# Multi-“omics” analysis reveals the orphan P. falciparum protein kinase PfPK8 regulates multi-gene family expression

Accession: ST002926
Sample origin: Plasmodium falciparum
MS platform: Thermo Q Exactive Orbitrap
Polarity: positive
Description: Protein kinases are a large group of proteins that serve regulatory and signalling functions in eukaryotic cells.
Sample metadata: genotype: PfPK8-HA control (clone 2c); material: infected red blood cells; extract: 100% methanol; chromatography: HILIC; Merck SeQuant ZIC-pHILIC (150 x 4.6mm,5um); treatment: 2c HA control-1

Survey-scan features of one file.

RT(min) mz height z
3.69 745.502 9.1e5 -
3.69 591.533 8.2e5 -
3.69 800.544 5.5e5 -
3.69 90.394 2.7e5 -
3.69 85.170 2.7e5 -
3.70 87.616 1.1e6 -
3.70 87.727 5.6e5 -
3.70 563.502 5.1e5 1
3.70 809.515 4.9e5 -
3.70 87.392 4.6e5 -
3.70 1000.756 3.9e5 -
3.70 251.164 2.6e5 -
3.70 550.491 2.6e5 -
3.70 90.058 2.1e5 -
3.72 90.282 5.1e5 -
3.72 863.563 5.0e5 -
3.72 1052.787 4.4e5 1
3.72 835.531 4.0e5 -
3.72 736.512 3.6e5 -
3.72 826.558 3.4e5 -
3.72 796.522 1.8e5 -
3.72 577.476 1.8e5 -
3.73 1031.807 8.4e5 -
3.73 1002.773 7.8e5 1
3.73 1026.771 6.9e5 1
3.73 1029.791 6.5e5 -
3.73 1054.802 6.0e5 1
3.73 802.560 5.6e5 -
3.73 834.526 4.7e5 -
3.73 628.539 3.7e5 -
3.73 801.550 3.5e5 -
3.73 590.523 3.0e5 -
3.73 87.503 1.7e5 -
3.73 824.545 1.4e5 -
3.75 904.590 1.1e6 -
3.75 87.616 9.2e5 -
3.75 808.512 7.3e5 -
3.75 549.487 6.1e5 -
3.75 928.591 3.9e5 -
3.75 1072.311 3.7e5 -
3.75 92.690 3.1e5 -
3.75 868.590 3.1e5 -
3.75 652.539 1.7e5 -
3.75 92.949 1.4e5 -
3.76 774.256 1.1e6 1
3.76 902.575 1.1e6 1
3.76 924.274 9.8e5 1
3.76 851.256 9.4e5 -
3.76 876.559 7.9e5 1
3.76 1004.784 7.4e5 1
3.76 1057.820 5.1e5 1
3.76 758.498 5.0e5 -
3.76 1073.309 4.8e5 -
3.76 1056.818 4.7e5 -
3.76 1210.810 3.7e5 1
3.76 318.192 1.3e5 -
3.78 1028.787 1.3e6 -
3.78 785.516 1.0e6 -
3.78 852.559 8.7e5 -
3.78 865.578 6.2e5 1
3.78 998.291 5.7e5 1
3.78 820.168 4.5e5 -
3.78 850.544 4.4e5 -
3.78 894.188 3.2e5 -
3.78 335.258 1.8e5 -
3.79 776.238 1.3e6 1
3.79 627.218 1.3e6 -
3.79 1194.818 1.1e6 1
3.79 703.218 8.6e5 -
3.79 852.252 8.4e5 1
3.79 340.293 8.0e5 -
3.79 848.271 6.8e5 1
3.79 905.593 6.0e5 -
3.79 690.596 4.9e5 -
3.79 759.223 4.5e5 -
3.79 1032.811 4.3e5 -
3.79 895.189 3.9e5 -
3.79 922.290 3.7e5 -
3.79 1148.327 3.6e5 -
3.79 690.507 3.3e5 -
3.79 100.915 1.6e5 -
3.81 553.198 1.1e6 -
3.81 606.553 1.1e6 1
3.81 682.539 9.0e5 1
3.81 595.530 6.2e5 -
3.81 648.555 6.1e5 -
3.81 646.540 4.9e5 -
3.81 314.278 4.5e5 -
3.81 758.222 4.4e5 -
3.81 923.290 4.4e5 -
3.81 1074.306 4.3e5 -
3.81 1233.090 4.2e5 -
3.81 782.498 3.4e5 -
3.81 92.802 1.9e5 -
3.82 586.540 1.1e6 1
3.82 355.069 1.1e6 -
3.82 663.453 1.0e6 1
3.82 582.509 9.9e5 1
3.82 685.204 7.1e5 -
3.82 930.605 6.6e5 1
3.82 746.150 5.7e5 -
3.82 861.548 4.4e5 -
3.82 348.290 4.3e5 -
3.84 1057.280 1.3e6 1
3.84 850.257 1.2e6 -
3.84 680.472 1.1e6 -
3.84 630.509 1.1e6 1
3.84 1130.299 9.8e5 -
3.84 684.203 9.6e5 -
3.84 855.578 9.0e5 -
3.84 704.214 8.6e5 1
3.84 622.541 8.5e5 1
3.84 606.508 8.4e5 1
3.84 596.527 7.0e5 -
3.84 650.573 6.1e5 -
3.84 620.526 5.5e5 -
3.84 1204.318 4.9e5 1
3.84 853.562 4.1e5 -
3.84 348.257 3.7e5 -
3.84 906.603 3.7e5 -
3.84 654.509 3.6e5 -
3.84 646.615 2.2e5 -
3.84 1236.112 2.0e5 -
3.85 702.218 1.4e6 -
3.85 337.273 1.1e6 -
3.85 681.480 9.7e5 1
3.85 648.628 8.0e5 1
3.85 522.118 6.3e5 -
3.85 429.373 6.3e5 -
3.85 542.142 5.9e5 -
3.85 448.100 5.9e5 -
3.85 666.600 5.6e5 -
3.85 1133.293 5.4e5 -
3.85 538.520 5.3e5 -
3.85 832.239 5.0e5 -
3.85 276.728 5.0e5 -
3.85 617.512 4.8e5 -
3.85 445.120 4.7e5 -
3.85 1207.075 4.6e5 -
3.85 1234.093 4.3e5 -
3.85 322.078 2.9e5 -
3.87 907.259 7.5e5 -
3.87 479.179 5.4e5 -
3.87 388.305 4.3e5 -
3.87 1128.316 4.1e5 -
3.87 621.538 2.4e5 -
3.88 86.952 1.2e6 -
3.88 521.118 1.1e6 -
3.88 615.568 6.9e5 -
3.90 447.099 1.4e6 -
3.90 554.174 1.1e6 1
3.90 541.143 1.0e6 -
3.90 281.052 8.1e5 -
3.90 87.287 7.8e5 -
3.90 299.062 7.4e5 -
3.90 759.503 3.7e5 -
3.90 402.321 3.4e5 -
3.90 568.192 2.7e5 -
3.90 1208.080 2.6e5 -
3.91 465.126 1.3e6 -
3.91 478.178 1.1e6 -
3.91 429.089 1.1e6 -
3.91 480.157 9.7e5 -
3.91 1131.299 9.6e5 1
3.91 513.319 8.5e5 -
3.91 466.124 8.5e5 -
3.91 89.954 7.4e5 -
3.91 833.240 5.9e5 -
3.93 371.101 1.3e6 1
3.93 980.278 1.1e6 1
3.93 86.727 7.6e5 -
3.93 485.288 7.0e5 -
3.93 906.258 6.9e5 -
3.93 374.291 6.7e5 -
3.93 1055.296 4.4e5 -
3.93 285.242 2.7e5 -
3.94 822.601 1.3e6 1
3.94 360.274 8.3e5 -
3.94 502.316 8.3e5 -
3.94 830.569 7.9e5 -
3.94 299.258 7.3e5 -
3.94 92.957 2.7e5 -
3.94 89.730 2.6e5 -
3.96 797.587 9.9e5 -
3.96 89.954 9.8e5 -
3.96 90.066 7.6e5 -
3.96 89.618 4.9e5 -
3.97 87.063 1.1e6 -
3.97 332.243 9.0e5 -
3.97 346.258 6.8e5 -
3.97 86.839 3.1e5 -
3.99 804.553 1.2e6 -
3.99 760.769 1.1e6 -
3.99 798.597 1.0e6 -
3.99 463.130 8.5e5 -
3.99 189.892 3.8e5 -
3.99 90.178 2.6e5 -
4.01 297.082 1.2e6 -
4.01 739.510 1.1e6 -
4.01 389.112 1.0e6 -
